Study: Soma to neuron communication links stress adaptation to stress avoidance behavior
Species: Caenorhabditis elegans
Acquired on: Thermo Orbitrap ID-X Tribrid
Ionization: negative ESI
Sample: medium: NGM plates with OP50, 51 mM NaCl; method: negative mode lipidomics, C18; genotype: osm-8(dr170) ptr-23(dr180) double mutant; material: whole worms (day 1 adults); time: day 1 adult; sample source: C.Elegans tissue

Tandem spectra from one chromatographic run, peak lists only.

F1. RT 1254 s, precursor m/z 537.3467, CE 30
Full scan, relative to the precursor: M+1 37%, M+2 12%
59.0137 (999) 133.0865 (323) 135.9973 (367) 157.0839 (316) 180.8575 (426) 477.3270 (827)

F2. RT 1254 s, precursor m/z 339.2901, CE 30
56.5644 (185) 101.8872 (172) 107.8520 (182) 339.2882 (999)

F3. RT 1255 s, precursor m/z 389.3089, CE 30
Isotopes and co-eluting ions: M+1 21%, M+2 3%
59.0139 (999)

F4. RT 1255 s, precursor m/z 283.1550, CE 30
283.1986 (8) 283.2643 (999)

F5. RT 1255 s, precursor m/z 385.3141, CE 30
78.3822 (377) 369.2853 (999) 385.3129 (538)

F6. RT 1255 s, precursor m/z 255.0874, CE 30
173.0451 (999)

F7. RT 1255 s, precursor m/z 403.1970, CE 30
59.0138 (999)

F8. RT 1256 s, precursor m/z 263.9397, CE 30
75.4936 (844) 88.2733 (858) 160.1839 (999) 169.0270 (721)

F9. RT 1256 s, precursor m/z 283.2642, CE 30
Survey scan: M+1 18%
283.1979 (9) 283.2643 (999) 283.3467 (7)

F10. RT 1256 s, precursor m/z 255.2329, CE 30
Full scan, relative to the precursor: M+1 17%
173.0448 (10) 255.2328 (999)

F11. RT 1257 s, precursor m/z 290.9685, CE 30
59.0139 (256) 61.9882 (999) 165.8670 (87) 278.1353 (88)

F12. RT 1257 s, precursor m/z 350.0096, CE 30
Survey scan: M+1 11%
56.0000 (135) 59.0138 (421) 64.2756 (139) 88.3671 (140) 121.0291 (999) 144.4357 (120)

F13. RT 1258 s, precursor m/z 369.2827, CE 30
53.0195 (246) 59.0139 (444) 141.0175 (318) 175.9517 (223) 369.2878 (999)

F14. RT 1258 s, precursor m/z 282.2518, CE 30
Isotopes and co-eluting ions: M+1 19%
61.6110 (70) 282.2519 (999)

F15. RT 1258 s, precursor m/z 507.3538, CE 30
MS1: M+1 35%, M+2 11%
54.8889 (254) 55.5230 (283) 59.0139 (999) 194.3576 (225) 447.3335 (282) 461.8427 (250)

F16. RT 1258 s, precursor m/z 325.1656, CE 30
51.3837 (373) 52.5566 (435) 131.8327 (418) 132.3776 (407) 145.2730 (486) 148.4655 (478) 233.5467 (438) 325.1677 (999)

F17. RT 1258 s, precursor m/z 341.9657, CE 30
75.4072 (235) 77.5524 (185) 78.3538 (236) 80.4458 (222) 85.1923 (199) 112.9855 (999) 121.8011 (193) 184.8328 (226) 239.0417 (256)

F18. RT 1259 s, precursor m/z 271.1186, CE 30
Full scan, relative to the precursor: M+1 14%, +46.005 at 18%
59.0138 (719) 271.1204 (999)

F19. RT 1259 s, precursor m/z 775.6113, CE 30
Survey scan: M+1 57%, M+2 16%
88.9084 (240) 579.9083 (271) 715.5910 (999) 716.5987 (350)

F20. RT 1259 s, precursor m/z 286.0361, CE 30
59.0138 (999) 84.9073 (69) 201.9797 (145) 225.9808 (114)

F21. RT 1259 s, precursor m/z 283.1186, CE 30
282.2523 (14) 283.1582 (6) 283.1984 (9) 283.2643 (999) 283.3448 (5)

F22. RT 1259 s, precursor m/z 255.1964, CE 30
255.1628 (10) 255.2001 (43) 255.2328 (999)

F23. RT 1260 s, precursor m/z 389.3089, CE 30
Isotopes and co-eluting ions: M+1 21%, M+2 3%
59.0139 (999)

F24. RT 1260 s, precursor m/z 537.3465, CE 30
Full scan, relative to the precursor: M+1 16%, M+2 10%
59.0139 (986) 79.8735 (307) 84.1050 (341) 115.8419 (305) 153.1029 (335) 472.3539 (306) 477.3265 (999)

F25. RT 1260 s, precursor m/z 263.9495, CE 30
60.8555 (851) 65.0599 (836) 82.7804 (999) 85.6379 (742) 198.3752 (829) 251.8196 (969)

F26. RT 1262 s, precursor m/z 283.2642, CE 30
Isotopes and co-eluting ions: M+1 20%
283.1989 (8) 283.2643 (999) 283.3292 (6) 283.3463 (6)

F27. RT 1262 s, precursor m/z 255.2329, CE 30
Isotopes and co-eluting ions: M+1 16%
255.1992 (54) 255.2327 (999)

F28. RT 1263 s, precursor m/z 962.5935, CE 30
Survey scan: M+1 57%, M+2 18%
167.5380 (931) 176.7665 (999) 923.9953 (971)

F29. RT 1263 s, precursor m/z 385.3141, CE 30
72.9884 (500) 82.0668 (496) 186.9087 (449) 369.2827 (999)

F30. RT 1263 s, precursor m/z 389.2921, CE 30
59.0138 (999)

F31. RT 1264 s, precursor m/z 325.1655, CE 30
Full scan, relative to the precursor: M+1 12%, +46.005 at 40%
111.1366 (332) 228.9124 (307) 311.0053 (307) 325.1660 (999)

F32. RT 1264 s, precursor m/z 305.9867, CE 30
57.9668 (407) 59.0138 (999) 185.2157 (369) 251.9317 (386) 272.0677 (367)

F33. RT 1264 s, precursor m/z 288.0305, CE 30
59.0139 (999) 185.9626 (23) 203.9730 (143) 227.9731 (158) 228.9805 (47)

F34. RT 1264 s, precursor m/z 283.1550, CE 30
283.1985 (9) 283.2642 (999)

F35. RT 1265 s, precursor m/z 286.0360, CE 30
56.9966 (74) 59.0138 (999) 59.0174 (133) 93.0511 (72) 186.8388 (73) 225.9786 (106)

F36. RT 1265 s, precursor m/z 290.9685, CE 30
59.0138 (406) 61.9883 (999) 63.3148 (133) 69.2406 (135) 106.7420 (142) 229.3533 (130) 248.4426 (136)

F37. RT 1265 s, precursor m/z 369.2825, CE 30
55.0140 (258) 59.0139 (865) 141.0170 (456) 149.0911 (264) 201.2571 (259) 301.0376 (351) 369.2868 (999)

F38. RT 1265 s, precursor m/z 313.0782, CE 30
59.0138 (293) 91.0219 (999) 94.0287 (139)

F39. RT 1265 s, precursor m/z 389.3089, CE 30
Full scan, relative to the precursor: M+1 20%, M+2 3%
59.0139 (999)

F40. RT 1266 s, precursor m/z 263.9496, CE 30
80.5667 (999) 211.0392 (954)
